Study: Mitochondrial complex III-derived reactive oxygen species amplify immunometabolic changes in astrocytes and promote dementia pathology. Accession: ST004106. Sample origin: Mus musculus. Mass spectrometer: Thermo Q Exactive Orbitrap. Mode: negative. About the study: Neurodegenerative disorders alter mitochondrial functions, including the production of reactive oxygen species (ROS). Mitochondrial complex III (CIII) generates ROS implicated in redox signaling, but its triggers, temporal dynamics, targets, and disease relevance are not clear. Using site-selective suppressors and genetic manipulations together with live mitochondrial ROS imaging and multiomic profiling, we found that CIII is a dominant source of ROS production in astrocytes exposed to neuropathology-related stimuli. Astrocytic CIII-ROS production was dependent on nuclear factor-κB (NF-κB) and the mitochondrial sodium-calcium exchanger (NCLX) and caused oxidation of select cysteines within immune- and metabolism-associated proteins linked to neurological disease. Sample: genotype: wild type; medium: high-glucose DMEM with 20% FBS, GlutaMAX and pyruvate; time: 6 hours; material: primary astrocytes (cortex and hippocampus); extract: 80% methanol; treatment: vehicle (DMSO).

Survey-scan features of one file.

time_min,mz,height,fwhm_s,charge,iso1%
14.11,352.849,5.8e4,30,-,-
14.11,175.946,5.0e4,26,-,-
14.11,176.944,4.7e4,21,-,-
14.11,258.926,4.6e4,58,-,-
14.11,358.940,4.0e4,25,-,-
14.11,196.903,3.7e4,55,-,-
14.11,256.910,3.5e4,14,-,-
14.11,238.910,3.2e4,22,-,-
14.11,352.890,3.1e4,18,-,-
14.11,374.847,2.9e4,8,-,-
14.14,276.937,2.5e5,58,-,-
14.14,434.851,1.2e5,27,-,-
14.14,298.919,9.3e4,25,-,-
14.14,396.895,8.1e4,25,-,-
14.14,260.975,7.9e4,28,-,-
14.14,280.909,4.8e4,26,-,-
14.14,342.966,4.6e4,23,-,-
14.14,260.016,4.5e4,47,-,-
14.14,394.846,3.8e4,19,-,-
14.14,316.890,3.6e4,68,-,-
14.14,320.972,3.6e4,27,-,-
14.16,298.931,7.9e4,25,-,-
14.16,450.981,7.2e4,10,-,-
14.16,456.833,4.6e4,18,-,-
14.16,475.060,3.5e4,8,-,-
14.16,554.811,3.2e4,21,-,-
14.16,418.878,3.1e4,20,-,-
14.16,456.847,3.0e4,17,-,-
14.18,289.068,3.7e5,10,1,13
14.18,261.073,1.6e5,12,-,-
14.18,336.887,1.3e5,25,-,-
14.18,260.963,1.2e5,27,-,-
14.18,272.883,1.2e5,51,-,-
14.18,175.998,7.0e4,13,-,-
14.18,210.932,6.7e4,20,-,-
14.18,387.045,6.2e4,9,-,-
14.18,135.895,3.7e4,70,-,-
14.18,121.040,2.9e4,53,-,-
14.20,271.057,1.0e5,12,-,-
14.20,235.953,3.6e4,16,-,-
14.22,535.084,7.6e4,18,2,54
14.22,166.966,4.4e4,19,-,-
14.22,358.927,2.9e4,23,-,-
14.24,247.057,2.3e5,12,-,-
14.24,229.046,6.8e4,12,-,-
14.24,186.965,6.5e4,12,-,-
14.24,139.040,3.9e4,31,-,-
14.27,322.930,2.9e5,12,-,-
14.27,457.050,1.3e5,9,-,-
14.27,410.880,4.0e4,54,-,-
14.29,88.988,2.7e5,18,-,-
14.29,286.934,8.7e4,13,-,-
14.29,384.910,6.9e4,9,-,-
14.29,245.951,5.5e4,14,-,-
14.29,400.907,4.3e4,12,-,-
14.29,384.899,4.3e4,12,-,-
14.29,482.874,3.9e4,9,-,-
14.29,228.921,3.8e4,10,-,-
14.29,323.929,2.9e4,9,-,-
14.31,263.958,9.3e4,14,-,-
14.31,156.936,8.3e4,15,-,-
14.31,166.982,7.3e4,14,-,-
14.31,188.957,7.2e4,13,-,-
14.31,106.041,4.4e4,141,-,-
14.31,210.972,4.1e4,8,-,-
14.31,387.034,3.8e4,9,-,-
14.31,426.995,3.6e4,9,-,-
14.31,288.950,3.3e4,10,-,-
14.33,246.941,3.2e5,10,-,-
14.33,376.913,1.7e5,10,-,-
14.33,624.889,7.1e4,25,-,-
14.33,264.955,4.6e4,18,-,-
14.33,301.451,4.1e4,22,-,-
14.33,316.947,3.8e4,8,-,-
14.33,406.881,2.9e4,8,-,-
14.35,148.964,4.0e5,13,-,-
14.35,138.980,1.1e5,17,-,-
14.35,336.876,5.4e4,31,-,-
14.35,96.972,3.9e4,23,-,-
14.35,504.944,3.8e4,23,-,-
14.35,134.025,3.3e4,156,-,-
14.35,371.538,3.3e4,11,-,-
14.35,116.043,2.8e4,201,-,-
14.37,267.900,1.1e5,15,-,-
14.37,286.924,9.8e4,11,-,-
14.37,264.906,7.1e4,14,-,-
14.37,248.965,5.3e4,15,-,-
14.37,256.970,5.0e4,9,-,-
14.37,264.923,4.3e4,14,-,-
14.37,268.898,4.1e4,11,-,-
14.37,119.025,3.3e4,227,-,-
14.37,412.934,2.8e4,8,-,-
14.39,300.950,1.8e5,15,-,-
14.39,246.932,1.2e5,11,-,-
14.39,178.922,1.2e5,14,-,-
14.39,166.968,9.6e4,15,-,-
14.39,344.877,8.8e4,15,-,-
14.39,442.017,7.7e4,18,-,-
14.39,553.917,4.0e4,10,-,-
14.39,187.025,3.6e4,14,-,-
